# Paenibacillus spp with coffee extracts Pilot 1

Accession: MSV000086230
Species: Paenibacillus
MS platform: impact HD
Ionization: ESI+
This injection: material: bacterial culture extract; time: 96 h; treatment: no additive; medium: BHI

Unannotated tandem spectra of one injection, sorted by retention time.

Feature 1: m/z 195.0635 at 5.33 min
138.0347 ... 100 / 110.0352 ... 32 / 195.0636 ... 24 / 123.0086 ... 16 / 83.0198 ... 12 / 139.0387 ... 5 / 154.0428 ... 4 / 98.0227 ... 4

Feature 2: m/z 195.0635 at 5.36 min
138.0343 ... 100 / 110.0350 ... 33 / 195.0643 ... 23 / 123.0094 ... 15 / 83.0188 ... 9 / 109.0029 ... 6 / 98.0218 ... 5 / 139.0380 ... 5

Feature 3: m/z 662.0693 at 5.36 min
662.0686 ... 100 / 133.0535 ... 16 / 177.0851 ... 12 / 633.0503 ... 12 / 166.0625 ... 8 / 659.4369 ... 6 / 188.0783 ... 6 / 632.7042 ... 6 / 228.9612 ... 6 / 144.0464 ... 4 / 346.9493 ... 4 / 172.9512 ... 4 / 633.3843 ... 4 / 264.9390 ... 3 / 633.7206 ... 3 / 660.4301 ... 3 / 659.3742 ... 3 / 210.0927 ... 3

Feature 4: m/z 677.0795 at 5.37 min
677.0815 ... 100 / 647.7308 ... 29 / 648.0637 ... 17 / 647.3945 ... 17 / 133.0546 ... 15 / 228.9662 ... 14 / 144.0468 ... 13 / 177.0858 ... 11 / 346.9475 ... 9 / 618.3719 ... 9 / 186.9695 ... 9 / 633.0410 ... 8 / 89.0196 ... 8 / 632.7263 ... 7 / 673.4379 ... 6 / 306.9256 ... 5 / 519.2585 ... 5

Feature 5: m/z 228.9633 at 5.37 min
181.0715 ... 100 / 64.9330 ... 80 / 102.0537 ... 61 / 116.0688 ... 49 / 125.0383 ... 48 / 88.0344 ... 45

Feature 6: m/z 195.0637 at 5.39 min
138.0345 ... 100 / 110.0355 ... 28 / 195.0635 ... 27 / 123.0093 ... 21 / 83.0192 ... 11 / 139.0379 ... 8 / 109.0041 ... 6 / 154.0452 ... 5 / 70.0219 ... 4

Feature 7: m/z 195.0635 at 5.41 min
138.0346 ... 100 / 110.0353 ... 29 / 195.0640 ... 24 / 123.0090 ... 19 / 83.0187 ... 10 / 109.0035 ... 7 / 70.0207 ... 7 / 139.0373 ... 6

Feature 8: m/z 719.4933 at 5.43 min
719.4935 ... 100 / 717.4617 ... 2 / 306.9278 ... 1 / 228.9625 ... 1 / 716.9688 ... 1 / 188.9430 ... 1 / 677.4460 ... 1 / 717.9513 ... 1

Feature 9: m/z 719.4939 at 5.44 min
719.4946 ... 100 / 228.9644 ... 2 / 230.9339 ... 1 / 306.9285 ... 1 / 64.9336 ... 1 / 717.4528 ... 1 / 717.9571 ... 1 / 677.4479 ... 1

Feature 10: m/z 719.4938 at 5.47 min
719.4938 ... 100 / 228.9631 ... 1 / 186.9705 ... 1 / 128.9220 ... 1 / 717.9581 ... 1 / 717.4452 ... 1 / 188.9420 ... 1 / 230.9355 ... 1 / 678.4584 ... 1 / 265.1820 ... 1

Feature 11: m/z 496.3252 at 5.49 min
496.3249 ... 100 / 264.9380 ... 5 / 186.9716 ... 4 / 441.2138 ... 3 / 104.9542 ... 3 / 442.2304 ... 2 / 268.9804 ... 2 / 128.9219 ... 2 / 254.9695 ... 2

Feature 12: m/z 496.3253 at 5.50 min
496.3262 ... 100 / 441.2043 ... 5 / 186.9699 ... 5 / 104.9547 ... 3 / 254.9658 ... 2 / 268.9899 ... 2 / 128.9201 ... 2 / 264.9339 ... 2 / 117.0577 ... 2

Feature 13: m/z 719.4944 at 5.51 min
719.4940 ... 100 / 717.4772 ... 6 / 228.9601 ... 5 / 133.0567 ... 5 / 176.0400 ... 5 / 696.0913 ... 5 / 696.4187 ... 4 / 104.9555 ... 4 / 715.9583 ... 3 / 292.9473 ... 3 / 155.0690 ... 3 / 716.4515 ... 3 / 520.2601 ... 3 / 519.2635 ... 3 / 666.7585 ... 3 / 649.4568 ... 2

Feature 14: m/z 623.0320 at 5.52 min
540.0033 ... 100 / 623.0317 ... 79 / 477.9841 ... 41 / 558.0147 ... 33 / 393.9615 ... 23 / 475.9890 ... 23 / 455.9819 ... 22 / 413.9680 ... 17 / 415.9658 ... 15 / 331.9402 ... 12 / 541.0060 ... 10 / 351.9491 ... 9 / 289.9269 ... 9 / 353.9458 ... 8 / 457.9789 ... 7 / 373.9531 ... 6 / 287.9319 ... 6 / 291.9251 ... 5 / 333.9379 ... 5 / 125.9588 ... 5 / 395.9580 ... 5 / 290.9120 ... 5

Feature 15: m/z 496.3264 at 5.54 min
496.3253 ... 100 / 441.2133 ... 15 / 186.9691 ... 8 / 442.2092 ... 7 / 268.9817 ... 4 / 104.9555 ... 2

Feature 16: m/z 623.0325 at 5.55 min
540.0033 ... 100 / 623.0316 ... 76 / 477.9847 ... 36 / 558.0148 ... 31 / 475.9892 ... 25 / 455.9817 ... 23 / 393.9608 ... 20 / 413.9683 ... 16 / 331.9409 ... 15 / 415.9643 ... 15 / 289.9265 ... 11 / 351.9484 ... 11 / 541.0073 ... 9 / 457.9771 ... 5 / 291.9243 ... 5 / 329.9462 ... 5 / 125.9582 ... 5 / 333.9384 ... 5 / 290.9122 ... 5 / 287.9318 ... 5 / 478.9832 ... 4 / 395.9591 ... 4

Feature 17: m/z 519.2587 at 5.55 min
519.2577 ... 100 / 517.3674 ... 21 / 307.0982 ... 3 / 228.9609 ... 2 / 128.9224 ... 2 / 104.9563 ... 1 / 363.1588 ... 1 / 176.0412 ... 1

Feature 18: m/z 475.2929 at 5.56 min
251.0281 ... 100 / 307.0942 ... 79 / 363.1621 ... 51 / 473.3399 ... 43 / 308.0987 ... 14 / 364.1635 ... 13 / 104.9549 ... 10 / 252.0337 ... 8

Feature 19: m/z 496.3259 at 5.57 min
496.3247 ... 100 / 441.2094 ... 53 / 186.9686 ... 24 / 104.9560 ... 14 / 264.9351 ... 10 / 442.2134 ... 9 / 268.9821 ... 9 / 262.9670 ... 9 / 166.9773 ... 8 / 307.1042 ... 7 / 172.9533 ... 6 / 182.9259 ... 6 / 135.0469 ... 5

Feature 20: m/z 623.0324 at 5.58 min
540.0029 ... 100 / 623.0317 ... 76 / 477.9841 ... 38 / 558.0148 ... 31 / 393.9607 ... 23 / 455.9828 ... 23 / 475.9893 ... 22 / 413.9697 ... 16 / 331.9402 ... 15 / 415.9650 ... 14 / 541.0062 ... 11 / 351.9483 ... 10 / 289.9269 ... 8 / 373.9537 ... 7 / 457.9756 ... 7 / 269.9200 ... 6 / 291.9224 ... 6 / 353.9426 ... 5 / 329.9438 ... 5 / 125.9574 ... 5 / 478.9800 ... 5 / 290.9112 ... 5

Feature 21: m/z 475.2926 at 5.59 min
251.0281 ... 100 / 307.0946 ... 98 / 363.1617 ... 74 / 308.0974 ... 24 / 364.1660 ... 16 / 252.0315 ... 15 / 473.3384 ... 11 / 269.0371 ... 5 / 104.9554 ... 5

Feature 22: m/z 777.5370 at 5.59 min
777.5386 ... 100 / 228.9620 ... 3 / 774.5079 ... 2 / 230.9366 ... 2 / 519.2537 ... 2 / 214.9476 ... 1 / 735.5008 ... 1 / 775.5114 ... 1 / 497.2830 ... 1

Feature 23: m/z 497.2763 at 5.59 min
497.2737 ... 100 / 441.2079 ... 40 / 186.9703 ... 22 / 104.9551 ... 10 / 442.2118 ... 10 / 385.1483 ... 5 / 495.3123 ... 4 / 254.9708 ... 3 / 128.9214 ... 3

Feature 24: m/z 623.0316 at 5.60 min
540.0038 ... 100 / 623.0314 ... 80 / 477.9839 ... 40 / 558.0146 ... 32 / 393.9622 ... 24 / 455.9826 ... 21 / 475.9882 ... 19 / 413.9682 ... 18 / 331.9409 ... 16 / 415.9659 ... 15 / 541.0048 ... 9 / 351.9496 ... 9 / 289.9272 ... 8 / 269.9195 ... 7 / 290.9116 ... 7 / 457.9793 ... 6 / 373.9540 ... 5 / 291.9241 ... 4 / 329.9465 ... 4 / 395.9596 ... 4 / 309.9363 ... 4

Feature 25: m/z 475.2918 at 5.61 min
251.0284 ... 100 / 307.0956 ... 86 / 363.1618 ... 60 / 308.0980 ... 17 / 364.1643 ... 17 / 252.0323 ... 14

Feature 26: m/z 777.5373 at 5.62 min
777.5372 ... 100 / 519.2569 ... 3 / 228.9612 ... 2 / 775.0064 ... 1 / 230.9379 ... 1 / 774.5223 ... 1 / 775.5131 ... 1 / 195.0650 ... 1 / 497.2762 ... 1 / 363.1649 ... 1

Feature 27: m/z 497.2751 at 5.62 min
497.2744 ... 100 / 441.2085 ... 41 / 442.2137 ... 8 / 186.9711 ... 6 / 104.9552 ... 4 / 495.3093 ... 4 / 385.1464 ... 3 / 264.9365 ... 2 / 268.9799 ... 2 / 182.9270 ... 2 / 443.2166 ... 2

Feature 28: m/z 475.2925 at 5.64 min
251.0287 ... 100 / 307.0946 ... 82 / 363.1608 ... 58 / 364.1644 ... 14 / 308.0976 ... 14 / 252.0326 ... 13

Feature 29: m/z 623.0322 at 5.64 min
540.0043 ... 100 / 623.0316 ... 84 / 477.9842 ... 39 / 558.0140 ... 29 / 393.9617 ... 25 / 475.9886 ... 24 / 455.9820 ... 21 / 415.9658 ... 13 / 413.9685 ... 13 / 541.0073 ... 11 / 331.9411 ... 10 / 351.9485 ... 10 / 457.9775 ... 8 / 289.9282 ... 7 / 311.9354 ... 6 / 620.4423 ... 6 / 269.9178 ... 5 / 291.9240 ... 5 / 353.9427 ... 5 / 373.9537 ... 5 / 329.9449 ... 4 / 290.9150 ... 4

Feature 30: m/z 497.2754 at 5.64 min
497.2757 ... 100 / 441.2069 ... 30 / 104.9565 ... 17 / 442.2123 ... 13 / 186.9691 ... 11 / 172.9522 ... 9 / 495.3157 ... 7 / 268.9807 ... 4 / 254.9648 ... 3 / 385.1454 ... 3

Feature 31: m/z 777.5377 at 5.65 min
777.5370 ... 100 / 519.2515 ... 2 / 228.9660 ... 2 / 520.2667 ... 2 / 774.4983 ... 2 / 214.9466 ... 1 / 104.9548 ... 1 / 497.2750 ... 1 / 736.4822 ... 1 / 775.5135 ... 1

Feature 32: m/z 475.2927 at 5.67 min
251.0284 ... 100 / 307.0950 ... 82 / 363.1626 ... 56 / 308.0977 ... 16 / 252.0299 ... 13 / 364.1640 ... 13 / 104.9563 ... 5 / 269.0399 ... 4

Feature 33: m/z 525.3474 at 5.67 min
525.3466 ... 100 / 133.0532 ... 2 / 117.0552 ... 1 / 186.9691 ... 1 / 522.2617 ... 1 / 228.9620 ... 1 / 283.2461 ... 1

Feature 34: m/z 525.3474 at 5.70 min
525.3466 ... 100 / 228.9632 ... 8 / 229.1314 ... 3 / 128.9204 ... 2 / 523.3253 ... 2 / 133.0517 ... 2

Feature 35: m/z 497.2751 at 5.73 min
497.2742 ... 100 / 441.2068 ... 44 / 104.9558 ... 38 / 186.9688 ... 21 / 442.2120 ... 18 / 495.3145 ... 9 / 128.9209 ... 9 / 268.9786 ... 8 / 385.1472 ... 7 / 195.0642 ... 7 / 182.9273 ... 6

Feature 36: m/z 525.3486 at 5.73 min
525.3481 ... 100 / 228.9630 ... 18 / 522.2638 ... 10 / 128.9210 ... 6

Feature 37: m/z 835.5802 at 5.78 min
835.5798 ... 100 / 519.2609 ... 2 / 228.9616 ... 1 / 832.5449 ... 1 / 520.2566 ... 1

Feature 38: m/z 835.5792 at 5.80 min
835.5800 ... 100 / 519.2583 ... 1 / 228.9635 ... 1 / 683.2715 ... 1

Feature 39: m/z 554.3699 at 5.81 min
554.3689 ... 100 / 228.9627 ... 7 / 186.9704 ... 2 / 551.3587 ... 1 / 104.9526 ... 1 / 224.9247 ... 1

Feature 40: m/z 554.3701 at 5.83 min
554.3690 ... 100 / 228.9634 ... 9 / 186.9673 ... 2 / 224.9170 ... 1 / 188.9447 ... 1 / 184.8633 ... 1

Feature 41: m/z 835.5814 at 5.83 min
835.5812 ... 100 / 519.2661 ... 3 / 228.9627 ... 3 / 832.5531 ... 2 / 833.0418 ... 2 / 520.2619 ... 2 / 246.9074 ... 2

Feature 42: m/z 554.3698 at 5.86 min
554.3669 ... 100 / 228.9634 ... 13 / 195.0660 ... 4 / 186.9704 ... 4 / 353.2619 ... 3 / 229.9680 ... 3 / 392.9721 ... 2

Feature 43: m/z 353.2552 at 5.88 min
104.9557 ... 100 / 186.9692 ... 26 / 353.2504 ... 10 / 331.2055 ... 8 / 268.9781 ... 7 / 332.2061 ... 7 / 188.9467 ... 4

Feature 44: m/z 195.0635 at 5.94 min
138.0347 ... 100 / 195.0634 ... 24 / 110.0350 ... 21 / 123.0086 ... 20 / 139.0376 ... 8 / 83.0199 ... 7

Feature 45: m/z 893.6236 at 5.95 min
893.6238 ... 100 / 353.2533 ... 1 / 230.9345 ... 1 / 104.9548 ... 1 / 891.5762 ... 1

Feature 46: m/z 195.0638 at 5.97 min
138.0344 ... 100 / 110.0353 ... 32 / 123.0098 ... 23 / 195.0639 ... 22 / 83.0198 ... 9 / 154.0454 ... 6 / 109.0060 ... 5

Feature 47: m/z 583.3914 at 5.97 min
583.3903 ... 100 / 304.2449 ... 3 / 519.2555 ... 2 / 186.9687 ... 1 / 305.2499 ... 1 / 501.3698 ... 1 / 228.9636 ... 1 / 128.9223 ... 1 / 268.9858 ... 1 / 104.9560 ... 1 / 214.9471 ... 1

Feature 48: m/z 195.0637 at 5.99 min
138.0348 ... 100 / 195.0633 ... 26 / 110.0353 ... 24 / 123.0094 ... 15 / 139.0358 ... 6 / 83.0206 ... 5 / 109.0045 ... 5 / 70.0207 ... 4

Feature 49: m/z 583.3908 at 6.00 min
583.3915 ... 100 / 519.2571 ... 5 / 214.9447 ... 3 / 520.2714 ... 3 / 186.9699 ... 3 / 228.9609 ... 2 / 104.9548 ... 2 / 553.3530 ... 1 / 268.9775 ... 1 / 172.9539 ... 1 / 487.3239 ... 1 / 501.3643 ... 1 / 288.0116 ... 1

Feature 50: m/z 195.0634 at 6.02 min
138.0343 ... 100 / 110.0352 ... 38 / 195.0624 ... 33 / 123.0097 ... 18 / 83.0188 ... 16 / 109.0025 ... 13 / 154.0439 ... 9 / 98.0212 ... 7 / 139.0365 ... 7

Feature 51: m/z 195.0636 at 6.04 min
138.0345 ... 100 / 110.0355 ... 33 / 195.0636 ... 25 / 123.0094 ... 18 / 83.0192 ... 14 / 109.0036 ... 5 / 139.0389 ... 4 / 111.0198 ... 4

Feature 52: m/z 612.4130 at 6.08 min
612.4127 ... 100 / 228.9633 ... 10 / 214.9460 ... 2 / 186.9696 ... 1

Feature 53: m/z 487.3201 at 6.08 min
487.3206 ... 100 / 104.9554 ... 9 / 186.9716 ... 8 / 172.9546 ... 5 / 128.9194 ... 4 / 268.9805 ... 3 / 184.8673 ... 2 / 254.9672 ... 2 / 176.0430 ... 2 / 90.9366 ... 1 / 252.8581 ... 1 / 466.7987 ... 1 / 466.2945 ... 1

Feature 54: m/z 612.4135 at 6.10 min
612.4120 ... 100 / 228.9633 ... 11 / 214.9457 ... 3 / 226.8542 ... 1 / 215.1240 ... 1 / 266.8758 ... 1 / 268.9815 ... 1 / 610.3504 ... 1 / 184.8644 ... 1 / 610.7293 ... 1 / 186.9753 ... 1

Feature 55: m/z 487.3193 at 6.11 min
487.3193 ... 100 / 186.9707 ... 18 / 104.9551 ... 10 / 172.9514 ... 6 / 254.9643 ... 5 / 268.9808 ... 4 / 90.9360 ... 3 / 184.8616 ... 3 / 266.8778 ... 2 / 466.7945 ... 2 / 485.3758 ... 2 / 466.2992 ... 2 / 484.4688 ... 2 / 485.3372 ... 1

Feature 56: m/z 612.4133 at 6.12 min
612.4111 ... 100 / 228.9619 ... 11 / 214.9460 ... 2 / 186.9719 ... 2 / 301.1973 ... 2 / 117.0548 ... 2 / 378.9608 ... 1 / 609.3474 ... 1 / 610.7255 ... 1 / 176.0372 ... 1 / 230.9231 ... 1 / 302.1978 ... 1 / 184.8630 ... 1 / 487.3138 ... 1

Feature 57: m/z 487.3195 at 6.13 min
487.3189 ... 100 / 186.9704 ... 27 / 104.9559 ... 16 / 268.9801 ... 7 / 172.9535 ... 6 / 254.9674 ... 5 / 128.9218 ... 5 / 184.8609 ... 4 / 176.0399 ... 4 / 250.1598 ... 4 / 90.9387 ... 3 / 266.8771 ... 2

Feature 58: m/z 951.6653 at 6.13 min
951.6672 ... 100 / 425.1962 ... 3 / 228.9611 ... 2

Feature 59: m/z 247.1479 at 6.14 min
124.0532 ... 100 / 148.0567 ... 27 / 120.0455 ... 12 / 107.0231 ... 8 / 98.0223 ... 7 / 83.0181 ... 7 / 165.0853 ... 7 / 166.9800 ... 6 / 189.0873 ... 4

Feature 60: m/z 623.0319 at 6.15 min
540.0038 ... 100 / 623.0308 ... 85 / 477.9834 ... 37 / 558.0146 ... 31 / 475.9887 ... 28 / 455.9822 ... 23 / 393.9627 ... 22 / 413.9700 ... 15 / 331.9429 ... 15 / 415.9657 ... 14 / 351.9485 ... 11 / 541.0054 ... 8 / 457.9781 ... 7 / 289.9287 ... 7 / 290.9128 ... 7 / 269.9206 ... 7 / 391.9673 ... 6 / 228.9643 ... 6 / 125.9587 ... 5 / 274.9140 ... 5 / 373.9559 ... 5 / 329.9472 ... 5

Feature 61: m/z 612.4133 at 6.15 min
612.4136 ... 100 / 228.9626 ... 10 / 186.9699 ... 6 / 301.1960 ... 6 / 104.9540 ... 3 / 214.9453 ... 2 / 172.9560 ... 2 / 268.9804 ... 2 / 302.2037 ... 2 / 610.3398 ... 2 / 609.3387 ... 2 / 229.9644 ... 2 / 465.2056 ... 1

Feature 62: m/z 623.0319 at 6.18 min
540.0032 ... 100 / 623.0320 ... 82 / 477.9842 ... 44 / 558.0142 ... 34 / 475.9876 ... 25 / 393.9617 ... 25 / 455.9810 ... 22 / 413.9697 ... 17 / 331.9416 ... 14 / 415.9642 ... 13 / 541.0054 ... 11 / 351.9487 ... 9 / 228.9648 ... 7 / 290.9114 ... 7 / 289.9272 ... 7 / 329.9462 ... 6 / 353.9438 ... 6 / 291.9225 ... 6 / 457.9760 ... 6 / 395.9551 ... 6 / 373.9544 ... 6 / 333.9367 ... 5

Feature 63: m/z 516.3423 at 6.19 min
516.3417 ... 100 / 186.9697 ... 15 / 268.9806 ... 7 / 104.9547 ... 7 / 228.9652 ... 5 / 214.9465 ... 4 / 301.1982 ... 3 / 495.8160 ... 2 / 184.8622 ... 2 / 188.9438 ... 2 / 64.9334 ... 1 / 172.9524 ... 1
